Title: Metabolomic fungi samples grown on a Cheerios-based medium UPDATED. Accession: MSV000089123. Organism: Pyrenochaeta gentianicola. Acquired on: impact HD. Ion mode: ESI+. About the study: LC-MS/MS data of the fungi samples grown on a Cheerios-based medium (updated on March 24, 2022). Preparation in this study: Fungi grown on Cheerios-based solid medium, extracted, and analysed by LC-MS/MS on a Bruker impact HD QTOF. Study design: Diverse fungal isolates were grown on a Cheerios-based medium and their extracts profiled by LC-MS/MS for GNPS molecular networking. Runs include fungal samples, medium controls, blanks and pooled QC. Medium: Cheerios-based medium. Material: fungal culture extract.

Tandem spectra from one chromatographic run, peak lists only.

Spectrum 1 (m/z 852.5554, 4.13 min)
strong (30-100%): [451.292, 619.342, 728.433, 746.442]
medium (5-30%): [100.113, 296.198, 324.193, 452.295, 453.297]
weak (0-5%): [72.082, 297.202, 325.196, 620.351, 729.432, 747.444]

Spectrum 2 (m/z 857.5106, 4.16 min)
strong (30-100%): [619.342, 728.431, 746.442, 857.510]
medium (5-30%): [620.343, 729.436, 747.443, 748.449]
weak (0-5%): [451.293, 452.293, 621.344, 730.435, 749.444, 855.497]

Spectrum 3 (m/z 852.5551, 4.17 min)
strong (30-100%): [451.294, 452.279, 619.342, 728.433, 746.444]
medium (5-30%): [100.113, 123.042, 123.080, 137.060, 195.107, 237.117, 255.119, 256.168, 265.142, 296.208, 297.200, 324.191, 325.176, 383.268, 419.205, 453.284, 747.434]

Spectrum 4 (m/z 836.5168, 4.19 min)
strong (30-100%): [100.113, 451.293, 452.278]
medium (5-30%): [256.166, 296.199, 324.193, 325.176, 453.281, 562.360, 833.510]
weak (0-5%): [72.082, 101.116, 144.102, 197.126, 210.151, 272.162, 297.186, 383.264, 435.260, 454.287, 707.433, 834.515]

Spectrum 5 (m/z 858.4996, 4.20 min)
strong (30-100%): [747.427, 855.496, 856.495, 858.499]
medium (5-30%): [267.121, 620.327, 621.332, 729.414, 730.418, 746.434, 748.429, 749.434]
weak (0-5%): [123.041, 195.100, 253.106, 311.148, 452.276, 471.222, 619.345, 728.428, 731.427, 856.405]

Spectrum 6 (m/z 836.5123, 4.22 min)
strong (30-100%): [100.113, 452.277, 453.281]
medium (5-30%): [72.083, 156.101, 227.173, 256.166, 297.178, 325.176, 383.263, 435.266, 451.294, 562.358]
weak (0-5%): [123.042, 128.106, 137.058, 210.152, 228.181, 437.276, 454.284, 833.509, 834.514]

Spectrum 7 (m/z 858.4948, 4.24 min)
strong (30-100%): [100.112, 256.165, 599.344, 602.353, 855.502, 856.500, 858.494]
medium (5-30%): [123.040, 227.176, 244.097, 257.169, 383.267, 472.247, 473.257, 600.353, 601.350, 620.326, 727.413, 728.403, 729.416, 747.429, 748.425]

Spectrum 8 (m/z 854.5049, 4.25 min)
strong (30-100%): [100.112, 256.167, 383.264, 599.346, 727.409, 854.508]
medium (5-30%): [227.176, 257.171, 343.170, 361.195, 367.236, 452.242, 470.263, 472.250, 473.245, 488.278, 535.356, 598.328, 600.354, 728.401, 790.508, 791.508]

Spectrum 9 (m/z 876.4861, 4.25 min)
strong (30-100%): [812.488, 813.493, 876.484]
medium (5-30%): [814.499]
weak (0-5%): [195.099, 235.135, 269.134, 441.207, 452.248, 457.238, 602.349, 873.478, 874.436, 874.540]

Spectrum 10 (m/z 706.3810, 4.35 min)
strong (30-100%): [642.385, 706.381]
medium (5-30%): [123.042, 140.072, 193.087, 197.127, 209.077, 211.144, 225.125, 239.142, 255.117, 296.198, 324.190, 325.198, 338.210, 409.239, 434.345, 452.253, 537.310, 604.459, 643.387, 689.509]

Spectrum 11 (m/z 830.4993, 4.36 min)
strong (30-100%): [830.499]
weak (0-5%): [99.045, 100.112, 123.041, 137.056, 179.070, 181.084, 195.097, 197.075, 209.079, 211.096, 223.093, 255.121, 256.164, 283.115, 311.148, 385.185, 387.200, 499.272, 504.283, 631.377, 802.502]

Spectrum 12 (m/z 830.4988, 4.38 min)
strong (30-100%): [830.501]
weak (0-5%): [100.113, 123.041, 123.081, 137.058, 181.089, 197.079, 207.100, 209.079, 223.092, 237.108, 251.126, 255.120, 256.164, 269.134, 270.143, 341.160, 369.194, 401.214, 449.275, 592.326, 603.350]

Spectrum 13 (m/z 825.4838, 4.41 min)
strong (30-100%): [825.483]
weak (0-5%): [123.042, 181.088, 398.242, 399.241, 742.452, 743.451, 797.488]

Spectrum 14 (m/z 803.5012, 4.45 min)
strong (30-100%): [256.166, 318.300]
medium (5-30%): [100.113, 137.055, 164.079, 255.118, 269.135, 282.281, 300.289, 319.304, 369.250, 383.264, 398.244, 399.245, 414.216, 435.260, 602.350, 676.398, 789.488, 803.507]
weak (0-5%): [181.082, 329.153]

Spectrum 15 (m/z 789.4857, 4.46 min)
strong (30-100%): [100.113, 242.151, 256.166, 318.301, 369.250, 393.252, 421.245, 548.345, 789.484]
medium (5-30%): [156.103, 185.129, 227.177, 319.304, 322.178, 355.235, 370.253, 422.249, 435.260, 534.329, 549.348, 662.386, 663.389]

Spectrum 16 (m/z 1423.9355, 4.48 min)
strong (30-100%): [1423.932]
weak (0-5%): [293.185, 318.300, 616.368, 844.502]

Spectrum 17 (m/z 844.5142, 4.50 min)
strong (30-100%): [844.515]
weak (0-5%): [518.296]

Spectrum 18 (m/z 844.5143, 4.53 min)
strong (30-100%): [844.514]
weak (0-5%): [263.237, 451.290, 518.294, 645.393]

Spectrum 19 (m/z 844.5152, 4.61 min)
strong (30-100%): [458.302, 841.456, 842.461, 844.514]
medium (5-30%): [100.112, 123.042, 145.050, 163.062, 204.140, 232.134, 263.240, 331.201, 421.229, 421.736, 459.307, 460.310, 803.502]
weak (0-5%): [123.082, 233.137, 245.228, 264.242, 337.269]

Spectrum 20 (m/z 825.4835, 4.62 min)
strong (30-100%): [825.483]
weak (0-5%): [256.165, 504.285, 618.359, 631.376, 742.449, 797.485]

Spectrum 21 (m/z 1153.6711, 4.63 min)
strong (30-100%): [825.484, 826.487]
medium (5-30%): [97.065, 123.041, 167.078, 179.109, 207.103, 223.098, 345.148, 469.242, 583.293, 630.391, 827.487]
weak (0-5%): [195.102, 631.384, 725.357, 803.475, 828.502, 842.459]

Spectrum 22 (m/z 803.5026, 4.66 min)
strong (30-100%): [100.112, 256.167, 548.346, 676.403, 803.504]
medium (5-30%): [156.102, 227.178, 257.169, 284.296, 302.306, 303.310, 369.250, 383.268, 384.273, 393.250, 421.245, 422.250, 549.310, 549.346, 577.333, 648.409, 677.407]

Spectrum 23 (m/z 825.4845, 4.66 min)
strong (30-100%): [825.484]
medium (5-30%): [284.295, 302.307]
weak (0-5%): [123.043, 137.056, 211.096, 265.103, 285.299, 293.137, 293.173, 295.199, 303.308, 304.313, 311.147, 353.195, 367.166, 369.189, 409.222, 421.226, 499.249, 745.414, 797.481]

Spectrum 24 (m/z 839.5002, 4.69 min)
strong (30-100%): [839.500]
weak (0-5%): [208.134, 428.239, 428.740, 632.374, 811.504, 819.525]

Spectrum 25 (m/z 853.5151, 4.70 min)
strong (30-100%): [256.166, 383.269, 436.223, 562.357, 596.345, 853.519]
medium (5-30%): [115.074, 156.102, 199.114, 334.165, 346.175, 411.250, 435.266, 634.363, 648.345, 661.374, 664.323, 818.510, 819.532, 827.478, 841.472, 842.467]

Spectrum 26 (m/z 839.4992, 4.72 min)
strong (30-100%): [839.500]
weak (0-5%): [208.134, 256.167, 324.675, 428.238, 428.740, 429.242, 811.505, 818.524, 819.523]

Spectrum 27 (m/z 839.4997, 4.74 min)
strong (30-100%): [839.500]
weak (0-5%): [428.239, 428.740, 632.375, 811.505]

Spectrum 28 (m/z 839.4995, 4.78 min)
strong (30-100%): [839.500]
weak (0-5%): [632.373, 811.500]

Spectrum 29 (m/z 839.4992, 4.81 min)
strong (30-100%): [839.500]
weak (0-5%): [428.238, 811.506]

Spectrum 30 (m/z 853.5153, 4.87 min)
strong (30-100%): [853.515]
weak (0-5%): [123.042, 179.106, 181.081, 411.251, 412.257, 637.417, 825.531]

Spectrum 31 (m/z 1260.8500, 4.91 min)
strong (30-100%): [622.418, 644.399]
medium (5-30%): [623.420, 645.403]
weak (0-5%): [208.134, 495.319, 624.423, 646.407]

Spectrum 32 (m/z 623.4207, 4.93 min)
strong (30-100%): [208.134, 354.239, 495.318]
medium (5-30%): [157.097, 171.113, 175.108, 209.138, 269.187, 271.165, 355.242, 368.257, 382.271, 496.320, 509.333, 540.005, 623.421]
weak (0-5%): [114.055, 189.124, 213.160, 285.183, 467.327, 477.992]

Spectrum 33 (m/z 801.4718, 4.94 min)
strong (30-100%): [801.473]
weak (0-5%): [123.043, 123.081, 715.401, 716.404, 773.485]

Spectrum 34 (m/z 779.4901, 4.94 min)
strong (30-100%): [208.133, 360.214, 539.344, 540.346, 666.408, 667.411, 779.490]
medium (5-30%): [114.055, 140.071, 157.098, 182.118, 199.148, 209.136, 213.160, 275.160, 342.200, 361.217, 454.292, 459.284, 541.351, 638.412, 668.411]

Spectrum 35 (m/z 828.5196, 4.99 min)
strong (30-100%): [828.520]
weak (0-5%): [123.043, 237.111, 518.296, 645.400, 658.421, 756.466, 800.527]

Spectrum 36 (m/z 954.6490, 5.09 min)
strong (30-100%): [658.417, 659.418]
medium (5-30%): [355.199, 440.253, 644.402, 645.396, 660.418, 672.433, 673.431, 802.488]
weak (0-5%): [123.042, 199.111, 253.109, 282.178, 445.243, 485.236, 523.327, 636.433, 646.400, 653.354, 738.410, 803.476]

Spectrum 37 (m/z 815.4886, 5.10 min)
strong (30-100%): [815.489]
weak (0-5%): [256.169, 729.418, 730.419]

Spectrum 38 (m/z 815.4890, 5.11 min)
strong (30-100%): [815.489]
weak (0-5%): [256.166, 729.415, 730.422]

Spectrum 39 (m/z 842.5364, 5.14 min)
strong (30-100%): [842.537]
weak (0-5%): [518.294, 604.369, 645.396, 814.540]

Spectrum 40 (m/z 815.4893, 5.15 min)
strong (30-100%): [256.167, 815.488]
medium (5-30%): [100.113, 156.102, 227.176, 383.265, 438.296, 565.397, 693.458]
weak (0-5%): [123.042, 128.109, 209.077, 311.235, 339.222, 410.300, 436.318, 466.324, 467.285, 562.366, 566.371, 673.408, 729.408]

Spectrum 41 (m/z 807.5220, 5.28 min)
strong (30-100%): [208.134, 360.215, 539.344, 680.423, 681.426, 807.523]
medium (5-30%): [114.055, 140.071, 157.099, 182.119, 209.137, 275.162, 342.203, 361.217, 454.293, 473.299, 540.346, 652.432, 682.429]
weak (0-5%): [213.162, 241.191, 541.351]

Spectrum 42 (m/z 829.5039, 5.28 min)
strong (30-100%): [829.504]
weak (0-5%): [658.418, 743.432, 744.436]

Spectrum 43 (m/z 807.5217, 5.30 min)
strong (30-100%): [208.134, 360.214, 539.344, 680.426, 807.524]
medium (5-30%): [114.055, 123.042, 140.071, 182.119, 209.137, 275.157, 361.217, 454.292, 540.349, 681.424, 682.434]
weak (0-5%): [137.057, 213.163, 241.193, 411.246, 501.334, 553.357]

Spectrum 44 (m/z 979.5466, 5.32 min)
strong (30-100%): [334.177, 346.177, 360.192, 445.245, 542.298, 638.387]
medium (5-30%): [199.109, 231.150, 335.181, 347.179, 361.196, 397.245, 446.248, 457.245, 516.283, 539.319, 543.300, 601.335, 639.389, 756.428, 841.483, 842.485]

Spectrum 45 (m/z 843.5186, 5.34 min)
strong (30-100%): [843.518]
weak (0-5%): [123.041, 197.078, 541.333, 757.446, 758.441, 840.508]

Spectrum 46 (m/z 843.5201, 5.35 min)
strong (30-100%): [843.521]
weak (0-5%): [123.042, 137.055, 541.336, 757.443, 758.451, 840.504]

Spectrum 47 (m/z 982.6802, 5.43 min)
strong (30-100%): [686.447, 687.451]
medium (5-30%): [360.195, 672.429, 673.434, 688.449]
weak (0-5%): [334.176, 459.258, 541.337, 674.439]

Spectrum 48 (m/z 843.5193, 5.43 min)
strong (30-100%): [843.519]
weak (0-5%): [123.041, 137.058, 181.083, 251.125, 339.251, 541.333, 672.430, 673.426, 757.442, 840.508, 841.551]

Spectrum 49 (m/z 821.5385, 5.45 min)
strong (30-100%): [208.134, 821.539]
medium (5-30%): [156.102, 209.137, 227.175, 275.161, 374.230, 388.246, 402.262, 411.251, 454.292, 515.347, 567.376, 581.392, 614.410, 694.445, 708.456, 709.457]
weak (0-5%): [241.193, 300.183, 403.266, 695.442]

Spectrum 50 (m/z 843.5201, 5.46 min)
strong (30-100%): [843.520]
medium (5-30%): [840.429]
weak (0-5%): [123.043, 137.060, 181.084, 193.083, 197.080, 209.079, 237.109, 237.149, 253.104, 295.153, 309.112, 311.145, 327.178, 455.237, 471.220, 483.259, 757.443, 840.495, 841.435, 841.561]

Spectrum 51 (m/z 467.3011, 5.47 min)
strong (30-100%): [151.040]
medium (5-30%): [123.041, 123.081, 152.043, 169.051, 179.104, 181.085, 209.079, 237.112, 464.304]
weak (0-5%): [97.067, 107.087, 125.061, 137.097, 151.113, 177.088, 235.134, 236.134, 267.122, 279.119, 465.281, 465.310]

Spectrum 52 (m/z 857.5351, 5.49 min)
strong (30-100%): [857.535]
weak (0-5%): [324.291, 325.295, 771.460]

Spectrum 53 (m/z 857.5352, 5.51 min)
strong (30-100%): [857.534]
weak (0-5%): [771.461]

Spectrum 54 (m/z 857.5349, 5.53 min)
strong (30-100%): [857.535]
weak (0-5%): [771.461]

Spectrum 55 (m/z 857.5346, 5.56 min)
strong (30-100%): [857.535]
weak (0-5%): [771.464]

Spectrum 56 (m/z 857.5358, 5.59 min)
strong (30-100%): [857.535]
weak (0-5%): [771.463]

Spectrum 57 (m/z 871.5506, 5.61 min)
strong (30-100%): [871.551]
weak (0-5%): [123.041, 137.056, 164.083, 181.085, 195.102, 197.076, 223.090, 237.111, 253.106, 255.114, 263.129, 265.105, 267.119, 269.139, 295.158, 379.336, 397.185, 425.221, 471.214, 785.467, 786.481]

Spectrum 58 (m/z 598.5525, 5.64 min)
strong (30-100%): [200.165, 598.553]
medium (5-30%): [201.168, 281.249, 382.370]
weak (0-5%): [83.085, 95.087, 97.101, 109.101, 121.102, 141.130, 147.118, 155.143, 182.155, 197.082, 245.228, 253.254, 263.238, 271.237, 299.260, 383.368, 456.455]

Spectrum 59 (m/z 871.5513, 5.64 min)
strong (30-100%): [871.552]
weak (0-5%): [99.044, 111.081, 123.043, 181.085, 195.101, 251.126, 253.106, 267.120, 395.216, 785.475]

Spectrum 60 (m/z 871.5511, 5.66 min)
strong (30-100%): [871.551]
weak (0-5%): [137.058, 181.082, 425.214, 426.221, 467.260, 469.208, 471.220, 473.240, 785.471]

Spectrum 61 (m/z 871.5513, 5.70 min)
strong (30-100%): [871.551]
weak (0-5%): [785.476]

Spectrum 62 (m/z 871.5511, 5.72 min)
strong (30-100%): [871.551]
weak (0-5%): [785.481]

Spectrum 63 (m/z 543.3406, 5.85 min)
strong (30-100%): [543.341]
medium (5-30%): [123.042, 137.061, 139.076, 181.082, 193.082, 207.100, 209.080, 237.112, 253.105, 255.119, 279.155, 281.137, 322.183, 407.241, 487.281]
weak (0-5%): [195.099, 223.096, 295.116, 295.149, 321.180, 323.184]
